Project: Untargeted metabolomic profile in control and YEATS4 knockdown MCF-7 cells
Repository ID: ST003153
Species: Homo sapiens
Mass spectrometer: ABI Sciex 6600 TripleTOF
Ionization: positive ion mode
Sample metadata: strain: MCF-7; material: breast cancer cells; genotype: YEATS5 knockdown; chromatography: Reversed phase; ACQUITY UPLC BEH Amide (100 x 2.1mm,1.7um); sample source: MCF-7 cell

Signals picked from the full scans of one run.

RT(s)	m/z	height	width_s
279	284.113	1.3e4	3
279	187.043	1.0e4	3
279	246.154	8.9e3	4
279	406.073	7.5e3	3
279	197.066	5.8e3	9
279	342.077	5.0e3	3
279	466.168	4.7e3	2
279	293.022	3.7e3	3
279	200.084	3.7e3	3
279	359.139	2.3e3	5
279	399.158	1.6e3	5
279	339.177	1.5e3	3
280	84.047	1.3e4	3
280	414.136	1.1e4	3
280	297.050	1.1e4	3
280	452.083	9.3e3	3
280	516.080	8.1e3	3
280	299.103	5.0e3	3
280	168.003	4.5e3	3
280	212.049	4.4e3	3
280	628.301	3.4e3	4
280	440.121	2.2e3	3
280	366.178	1.8e3	4
280	814.410	1.8e3	3
280	644.274	1.6e3	4
281	303.098	1.1e4	3
281	401.256	1.1e4	4
281	539.303	7.6e3	4
281	202.080	5.2e3	3
281	201.094	3.3e3	3
281	423.239	3.0e3	4
281	555.277	2.9e3	4
281	645.313	2.1e3	4
281	439.213	1.6e3	4
281	246.038	1.5e3	3
281	367.096	6.5e3	3
281	276.191	5.1e3	4
281	517.320	3.1e3	4
281	106.053	2.8e3	3
281	277.101	1.4e3	4
